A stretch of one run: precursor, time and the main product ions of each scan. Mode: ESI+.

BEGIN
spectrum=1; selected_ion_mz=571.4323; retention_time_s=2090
Product m/z,intensity
99.1109,0.29
105.0694,0.34
133.0759,0.53
135.1159,0.32
141.1606,0.32
265.1777,0.29
289.1703,0.30
291.1656,0.31
294.2295,0.34
299.2804,0.30
315.2914,0.29
316.1895,0.39
333.1820,0.50
341.3510,0.68
355.2192,0.53
371.2240,1.00
372.2266,0.34
377.2161,0.39
387.1810,0.30
398.2504,0.31
428.2334,0.38
429.3739,0.32
430.4188,0.33
436.8655,0.34
466.3704,0.30
469.4154,0.42
492.4204,0.27
503.2996,0.52
547.3282,0.37
552.5059,0.28
553.4846,0.29
557.3867,0.45
569.3417,0.62
END

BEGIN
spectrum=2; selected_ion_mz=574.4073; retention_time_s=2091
Product m/z,intensity
91.0605,0.33
111.1045,0.37
130.1552,0.35
133.0816,0.70
265.2047,0.41
276.1643,0.30
283.1799,0.32
289.2256,0.30
313.3086,0.34
315.1754,0.44
336.2566,0.37
341.3466,0.45
353.1983,0.33
377.2218,0.80
379.2244,0.34
386.3944,0.37
401.2631,0.38
414.3614,0.30
421.2424,0.61
455.4295,0.34
457.3401,0.41
465.2683,0.35
471.3071,0.39
513.4160,0.34
525.2932,0.58
565.3506,0.38
569.3406,0.42
572.4198,0.50
572.5554,0.50
574.4153,1.00
END

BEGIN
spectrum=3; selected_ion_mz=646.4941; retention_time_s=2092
Product m/z,intensity
95.0800,0.02
124.1294,0.02
130.0515,0.03
230.7566,0.01
266.0783,0.02
273.1232,0.02
280.1836,0.03
282.1938,0.02
304.2845,0.02
308.8813,0.02
311.2934,0.01
313.2646,0.02
325.1841,0.02
326.2711,0.02
336.3184,0.02
339.3142,0.02
371.2248,0.02
380.2722,0.01
399.1907,0.02
406.2925,0.02
423.3755,0.02
440.3200,0.02
446.2838,0.02
451.2344,0.02
460.2795,0.02
501.3324,0.03
589.5550,0.02
595.4396,0.02
621.4112,0.02
627.0558,0.02
627.5159,0.02
631.3361,0.02
643.4084,0.04
644.5206,0.02
644.9469,0.03
646.4902,1.00
END

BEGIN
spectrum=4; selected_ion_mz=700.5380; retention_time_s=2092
Product m/z,intensity
99.0819,0.03
117.0841,0.03
269.1525,0.04
283.2650,0.04
309.1731,0.03
309.2627,0.04
311.2762,0.03
313.1857,0.03
319.1598,0.03
371.2159,0.03
372.1749,0.04
389.2474,0.09
394.2325,0.03
419.3125,0.03
447.2780,0.03
483.3594,0.03
503.2976,0.05
505.3326,0.05
507.3466,0.03
522.4344,0.04
529.3693,0.04
540.4738,0.03
541.3856,0.03
563.3589,0.04
599.4493,0.03
608.5234,0.04
637.4684,0.04
655.5217,0.04
681.5018,0.04
683.5810,0.04
684.5540,0.03
685.5057,0.04
697.3978,0.04
697.5320,0.05
698.5159,0.10
700.5443,1.00
END

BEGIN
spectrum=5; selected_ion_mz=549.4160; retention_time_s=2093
Product m/z,intensity
91.0514,0.15
95.0818,0.11
113.0783,0.11
119.0943,0.10
130.1501,0.13
131.1102,0.12
133.0810,0.21
189.0864,0.11
285.3061,0.13
291.2274,0.10
296.3268,0.28
298.3392,1.00
327.2018,0.12
341.3367,0.16
343.3206,0.11
391.2715,0.12
412.3970,0.10
421.2326,0.11
427.2970,0.10
436.3734,0.09
462.1541,0.10
485.3018,0.16
510.3409,0.11
517.4179,0.10
528.4799,0.10
529.3774,0.12
531.3718,0.18
543.4241,0.10
546.4217,0.65
547.3758,0.37
549.4190,0.36
END

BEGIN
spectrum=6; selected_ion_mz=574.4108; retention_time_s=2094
Product m/z,intensity
117.0918,0.45
131.0703,0.57
133.0879,0.63
265.1843,0.76
272.0786,0.46
303.2026,0.43
304.1695,0.48
309.1790,0.88
331.1678,0.45
331.7058,0.76
333.7688,0.66
336.2578,0.83
399.2756,0.46
417.2767,0.47
419.2182,0.49
419.3416,0.50
421.2470,0.72
437.3333,0.53
507.2452,0.46
523.2549,0.49
551.2853,0.49
555.7128,0.47
563.4142,0.44
569.3193,0.94
570.3549,0.46
571.4221,0.56
572.4073,1.00
END

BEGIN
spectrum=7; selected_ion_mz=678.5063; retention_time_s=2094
Product m/z,intensity
109.1011,0.02
111.0380,0.04
127.0308,0.03
255.2292,0.03
259.1423,0.02
269.2530,0.02
272.1578,0.02
298.2295,0.01
299.2547,0.01
300.2049,0.01
302.1951,0.02
318.1953,0.02
327.0761,0.01
333.8025,0.01
341.3519,0.02
346.2329,0.02
353.2347,0.01
361.2330,0.02
383.1352,0.01
387.7903,0.01
411.3620,0.01
439.1972,0.03
465.2407,0.03
527.6740,0.02
535.3038,0.01
551.3387,0.02
559.5267,0.01
565.3270,0.01
638.2618,0.01
644.4988,0.02
661.4402,0.02
663.4593,0.03
673.6158,0.02
675.5030,0.02
676.4656,0.03
678.4971,1.00
END

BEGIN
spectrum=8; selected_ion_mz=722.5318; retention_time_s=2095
Product m/z,intensity
109.0977,0.34
113.0596,0.36
117.0867,0.63
142.0923,0.35
271.1495,0.36
281.7025,0.43
283.2673,0.35
287.1550,0.74
290.2438,0.36
291.2157,0.99
298.1594,0.61
308.2904,0.37
331.1744,0.89
331.2521,0.85
331.7283,0.35
347.2972,0.30
374.2478,0.31
375.1973,0.36
389.3245,0.34
415.3834,0.37
447.2921,0.58
450.7784,0.35
469.3546,0.33
500.3569,0.52
555.4489,0.30
595.3946,0.44
615.4559,0.44
619.3815,0.41
653.8226,0.36
706.4916,0.37
711.5852,0.33
717.5674,0.37
719.6045,0.95
720.5267,1.00
720.8642,0.43
END

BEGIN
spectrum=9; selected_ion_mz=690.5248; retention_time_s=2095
Product m/z,intensity
95.0848,0.04
105.0601,0.02
113.0565,0.02
116.0707,0.02
251.1748,0.02
265.1635,0.02
269.2559,0.02
277.7157,0.02
280.6874,0.03
285.3117,0.03
307.1710,0.02
309.2263,0.02
312.1782,0.03
313.2008,0.03
317.2458,0.02
322.2340,0.02
324.1967,0.03
331.2762,0.02
341.3129,0.03
345.2899,0.02
361.0184,0.02
369.2308,0.02
375.2258,0.03
417.2444,0.02
492.3844,0.02
504.3004,0.02
529.5085,0.03
530.4500,0.02
598.3206,0.03
619.6553,0.02
672.5028,0.04
686.6735,0.02
687.5317,0.05
688.5309,0.06
688.9919,0.03
690.5193,1.00
END

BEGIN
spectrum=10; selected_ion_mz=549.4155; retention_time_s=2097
Product m/z,intensity
89.0488,0.18
91.0454,0.20
133.0818,0.95
251.1291,0.17
283.1477,0.19
285.2568,0.25
297.2952,0.23
298.3441,1.00
299.3425,0.20
307.1786,0.24
309.1806,0.18
341.3486,0.15
353.2090,0.28
370.2541,0.27
377.2112,0.28
377.3879,0.15
385.3660,0.74
415.2630,0.32
417.2483,0.20
418.4054,0.15
531.3533,0.16
531.8246,0.17
535.4406,0.31
546.4193,0.42
547.4187,0.68
END

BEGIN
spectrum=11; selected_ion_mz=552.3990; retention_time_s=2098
Product m/z,intensity
298.3474,0.12
535.4609,0.04
550.3967,0.06
550.6273,1.00
END

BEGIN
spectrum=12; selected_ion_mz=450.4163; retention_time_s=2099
Product m/z,intensity
44.9258,0.10
111.1240,0.07
113.0448,0.04
128.0589,0.11
131.0969,0.11
266.1804,0.08
269.2452,0.09
284.2560,0.04
284.8172,0.03
285.2801,0.70
286.2814,0.11
294.1453,0.08
299.2895,0.07
303.8391,0.04
310.1159,0.14
311.2781,0.09
336.8470,0.05
340.2326,0.03
343.3191,1.00
344.3311,0.45
361.3150,0.05
371.1628,0.15
371.3185,0.07
401.3510,0.11
402.3456,0.11
405.3329,0.09
408.0193,0.04
411.1090,0.10
423.1072,0.07
431.2894,0.09
432.3526,0.05
433.3827,0.32
447.4598,0.05
447.9016,0.03
448.3781,0.09
450.4218,0.22
END

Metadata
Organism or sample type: Bacteria (unidentified marine isolate)
Acquired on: micrOTOF-Q II
Study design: Marine bacteria isolates were grown in A1 liquid medium and extracted with ethyl acetate for molecular networking. Isolates are annotated with insecticidal and cytotoxic activity and origin.
Medium: A1 liquid medium
Method: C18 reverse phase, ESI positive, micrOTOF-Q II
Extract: ethyl acetate
Insecticidal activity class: C
Material: bacterial culture extract
Data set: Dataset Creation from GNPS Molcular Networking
